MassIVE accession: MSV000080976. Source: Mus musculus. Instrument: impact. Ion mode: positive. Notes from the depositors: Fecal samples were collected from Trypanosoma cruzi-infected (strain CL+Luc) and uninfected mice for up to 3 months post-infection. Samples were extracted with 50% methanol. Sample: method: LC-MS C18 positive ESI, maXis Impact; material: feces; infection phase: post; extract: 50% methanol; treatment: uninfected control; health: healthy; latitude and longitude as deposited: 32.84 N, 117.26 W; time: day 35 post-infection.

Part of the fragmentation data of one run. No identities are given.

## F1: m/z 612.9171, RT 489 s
Ion m/z|Abund
87.048|416
115.084|259
117.057|550
117.094|967
132.107|282
140.073|999
157.127|485
175.138|816
186.130|275
233.174|364
313.205|459
331.174|393
331.208|370
335.171|344
371.245|377
389.217|786
389.247|537
445.242|295
447.267|891
462.273|255
505.292|829
563.345|623
564.343|314
583.391|790
583.888|403
610.344|406
611.350|387
611.396|436

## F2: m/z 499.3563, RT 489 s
Ion m/z|Abund
87.048|193
89.063|222
177.092|232
481.327|623
482.334|358
483.341|358
497.322|999
497.361|855

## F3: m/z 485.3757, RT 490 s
Ion m/z|Abund
187.073|32
321.278|596
322.287|78
399.331|56
470.359|42
482.261|79
482.380|113
483.292|95
483.383|999

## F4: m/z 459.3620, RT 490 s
Ion m/z|Abund
107.089|44
109.106|39
119.091|30
121.105|42
123.121|36
135.120|51
137.100|34
147.123|31
149.102|67
149.138|34
151.076|37
163.115|49
165.095|999
166.101|121
175.117|43
177.096|82
187.118|44
191.111|100
203.114|46
205.126|135
231.139|44
413.345|54
441.337|46
443.358|37
457.352|369

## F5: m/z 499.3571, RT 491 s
Ion m/z|Abund
87.047|293
89.066|371
177.087|441
283.178|254
372.216|272
399.233|232
481.326|329
497.247|293
497.319|410
497.362|999

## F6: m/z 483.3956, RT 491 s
Ion m/z|Abund
321.277|228
395.302|62
399.327|77
480.320|113
481.261|698
481.367|999

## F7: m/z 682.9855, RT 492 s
Ion m/z|Abund
87.048|184
99.086|332
103.044|304
108.091|223
115.080|247
117.096|999
147.068|120
157.108|190
157.127|434
175.136|710
186.128|213
205.111|164
233.176|430
291.221|180
313.202|147
314.206|109
331.214|119
371.243|125
389.252|259
390.257|110
419.229|204
447.292|153
477.268|244
505.336|142
535.308|133
593.353|265
651.394|313
656.440|119

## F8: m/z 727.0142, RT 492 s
Ion m/z|Abund
87.048|198
99.086|259
103.044|261
108.091|183
115.080|200
117.096|822
133.091|150
137.112|183
157.126|306
175.138|999
186.128|325
233.175|337
235.121|184
313.199|129
331.208|116
333.155|120
389.254|154
391.196|196
447.293|175
449.238|210
507.279|149
565.320|152
623.365|166
681.395|278
722.977|134
723.484|573
723.984|332
724.497|157

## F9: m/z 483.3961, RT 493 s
Ion m/z|Abund
165.094|95
187.042|118
321.279|572
322.278|137
399.329|132
453.370|348
454.376|93
465.372|89
480.316|95
481.260|384
481.365|999

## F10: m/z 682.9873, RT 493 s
Ion m/z|Abund
87.049|124
99.085|210
103.044|249
108.090|211
115.080|207
117.096|999
147.069|182
157.109|381
157.124|306
175.136|567
186.128|120
205.109|235
233.179|409
291.215|128
313.200|237
331.212|163
361.183|157
389.250|204
419.225|362
447.294|244
477.265|208
505.338|155
535.312|245
593.351|207
651.394|230
656.448|172
656.950|131
679.459|180

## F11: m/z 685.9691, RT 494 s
Ion m/z|Abund
81.038|126
87.049|209
99.085|166
103.043|263
115.080|231
117.095|999
131.074|146
147.069|166
157.108|287
175.136|637
186.126|242
233.179|395
255.159|134
291.217|167
313.200|302
331.214|265
361.184|255
371.242|147
389.256|490
419.227|366
447.295|275
477.269|396
505.335|177
535.308|275
593.352|354
594.355|139
651.392|448
652.398|138

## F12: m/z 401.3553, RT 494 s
Ion m/z|Abund
81.075|73
95.091|111
97.070|641
98.074|61
107.090|64
109.070|999
109.105|74
110.073|72
121.106|80
123.085|167
123.121|57
133.106|82
135.121|75
147.121|77
149.137|93
159.122|76
161.137|68
163.117|57
173.137|52
175.152|56
177.132|82
213.166|46
253.199|55
271.208|60
299.240|146
365.323|75
383.334|270
384.336|62

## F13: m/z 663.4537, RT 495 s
Ion m/z|Abund
87.050|151
99.087|200
103.044|537
108.091|222
115.080|311
117.096|999
157.110|242
157.126|395
161.084|277
175.137|835
179.100|173
186.129|264
233.179|394
313.203|342
331.214|444
371.243|153
375.203|341
389.256|385
433.244|554
447.297|164
491.288|580
505.333|195
549.325|340
607.370|551
634.427|184
634.934|261
661.364|296
661.462|329

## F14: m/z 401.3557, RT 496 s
Ion m/z|Abund
81.076|62
95.091|107
97.070|636
98.074|52
107.090|72
109.070|999
109.106|75
110.073|71
119.090|50
121.106|78
123.085|177
123.122|58
133.105|66
135.121|84
145.106|65
147.121|98
149.137|82
159.121|76
161.136|68
163.116|55
173.136|60
175.152|51
177.131|87
271.210|62
299.240|125
365.323|70
383.333|209
384.337|58

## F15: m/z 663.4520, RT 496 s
Ion m/z|Abund
87.047|135
99.086|251
103.044|482
108.091|152
115.080|211
117.095|999
157.106|277
157.127|202
161.085|260
175.137|338
233.178|180
255.152|141
313.203|249
317.159|149
331.209|124
375.200|290
389.252|331
433.245|256
447.298|245
491.286|320
505.333|182
549.330|258
607.373|292
634.430|157
634.932|184
660.455|136
661.354|154
661.459|297

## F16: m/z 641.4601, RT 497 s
Ion m/z|Abund
87.048|149
99.085|476
103.045|160
108.093|168
115.080|219
117.060|363
117.096|999
131.073|304
133.088|162
157.110|337
157.126|353
175.098|146
175.137|719
186.128|220
233.176|291
291.226|174
331.214|160
371.216|230
389.217|374
389.254|277
447.261|372
505.305|261
563.344|413
603.405|166
612.413|364
612.915|217
621.388|171
621.418|203

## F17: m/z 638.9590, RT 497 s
Ion m/z|Abund
87.049|197
99.085|170
108.091|230
115.080|163
117.058|190
117.096|781
157.107|168
157.126|236
175.101|137
175.137|999
186.129|127
233.176|296
255.159|156
313.205|244
331.173|142
331.211|124
371.246|160
389.220|373
389.253|215
447.259|314
487.328|119
505.299|236
563.337|343
612.419|281
612.910|155
621.388|176
622.385|129
635.749|111

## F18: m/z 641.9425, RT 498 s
Ion m/z|Abund
81.037|309
87.050|264
99.084|137
115.081|194
117.058|346
117.095|999
133.092|193
157.126|208
175.100|121
175.135|859
186.128|179
233.181|242
255.158|158
291.218|171
313.205|158
331.215|172
389.219|319
389.249|256
429.286|154
447.255|312
447.294|274
505.294|274
563.339|400
564.354|127
612.416|453
612.918|471
621.390|276
622.389|148

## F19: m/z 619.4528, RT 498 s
Ion m/z|Abund
79.070|185
87.049|449
99.085|319
103.081|213
108.090|259
115.081|158
117.060|235
117.095|642
125.102|172
131.075|287
137.111|311
157.130|223
166.134|247
175.137|445
233.180|343
279.233|291
337.236|915
351.965|205
393.975|217
475.995|323
477.989|345
505.334|175
540.008|999
541.011|158
558.016|271
583.396|554
583.895|182
617.413|243

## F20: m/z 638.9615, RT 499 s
Ion m/z|Abund
87.049|243
99.086|286
117.059|407
117.095|999
157.126|355
175.101|141
175.136|830
176.142|160
186.127|127
233.180|353
234.181|162
313.199|281
331.170|131
331.212|185
389.220|248
389.253|368
390.218|175
447.258|540
447.294|259
448.264|166
505.301|291
563.346|300
564.351|184
612.419|321
612.918|211
621.387|399
622.390|171
635.735|190

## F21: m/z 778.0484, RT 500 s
Ion m/z|Abund
87.049|194
99.086|264
103.045|278
108.092|191
115.079|254
117.096|999
133.089|122
147.068|109
157.108|174
157.126|358
175.137|851
177.117|111
186.129|310
215.146|106
233.177|236
291.221|115
297.161|142
313.203|135
331.217|137
377.179|123
389.250|153
493.259|146
551.306|112
609.341|114
667.385|180
725.430|232
774.519|225
775.017|104

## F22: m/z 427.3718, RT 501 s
Ion m/z|Abund
69.076|38
95.091|42
109.106|31
137.100|42
149.101|143
163.116|102
165.095|999
166.099|124
173.100|34
175.115|90
177.095|98
191.110|106
203.111|75
205.127|138
219.142|41

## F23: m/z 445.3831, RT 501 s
Ion m/z|Abund
95.093|31
137.099|51
139.081|39
149.100|102
159.122|39
163.117|149
165.095|999
166.099|146
175.116|62
177.094|127
189.094|53
189.131|30
191.109|166
203.111|95
203.147|35
204.114|32
205.127|174
206.124|37
219.141|85
231.139|65
233.158|39
245.155|34
289.218|30
399.331|34
427.360|103

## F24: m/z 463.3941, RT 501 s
Ion m/z|Abund
83.091|38
149.101|115
163.116|86
165.095|999
166.099|91
175.116|41
177.094|129
189.094|33
191.110|104
203.111|70
203.147|31
205.126|179
219.143|57
231.143|63
289.220|36
427.358|242
428.362|82

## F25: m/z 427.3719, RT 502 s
Ion m/z|Abund
69.076|50
83.092|35
95.089|41
107.091|32
109.106|62
121.108|32
135.086|36
137.100|84
145.105|38
149.099|191
151.079|45
163.116|92
165.095|999
166.099|113
177.093|117
178.098|36
187.115|39
189.095|30
189.131|47
191.111|128
201.128|38
203.109|104
203.146|35
205.126|197
217.126|46
219.140|39
231.140|31
289.224|32

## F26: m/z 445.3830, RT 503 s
Ion m/z|Abund
135.086|73
149.099|178
149.138|70
163.113|89
165.095|999
166.097|104
175.114|84
177.096|122
189.093|57
189.132|174
191.113|93
203.111|137
203.147|80
205.126|262
217.123|54
231.140|59
427.359|72
443.275|55

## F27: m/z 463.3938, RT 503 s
Ion m/z|Abund
97.106|41
109.107|36
111.122|33
135.086|49
137.102|41
149.100|95
150.105|32
163.117|110
165.095|999
166.098|111
173.100|31
177.095|146
179.109|30
187.116|31
191.110|150
203.111|105
203.146|51
205.125|204
217.126|55
219.143|67
231.139|82
233.157|44
345.279|37
427.360|189
428.363|77

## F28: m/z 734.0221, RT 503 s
Ion m/z|Abund
87.049|193
99.086|214
103.045|211
108.090|155
115.081|251
117.095|999
133.090|112
157.108|189
157.127|473
163.101|119
175.137|742
176.140|128
186.128|287
233.178|419
306.287|164
313.198|207
347.172|160
389.253|210
405.209|277
447.295|233
463.249|120
505.337|215
521.297|126
563.378|170
579.330|240
637.377|239
695.421|278
730.481|113

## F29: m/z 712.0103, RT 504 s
Ion m/z|Abund
87.049|150
99.085|340
103.044|329
108.091|206
115.081|399
117.096|999
147.069|125
157.109|241
157.126|282
175.137|856
186.128|238
205.113|179
215.148|117
233.177|451
291.221|131
313.204|202
331.209|145
361.185|163
371.242|110
389.254|303
419.226|207
447.295|343
477.272|205
535.310|229
593.352|295
651.391|294
709.443|247
710.447|115

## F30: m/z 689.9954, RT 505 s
Ion m/z|Abund
87.050|198
99.086|182
103.044|300
108.092|296
115.080|168
117.095|999
137.112|98
157.109|118
157.126|196
161.084|134
175.137|752
179.100|102
186.128|277
233.178|305
313.203|174
331.212|98
375.203|113
389.254|188
433.242|164
447.294|171
491.284|118
505.333|137
549.325|196
607.365|215
608.372|97
663.457|160
665.411|132
686.451|102
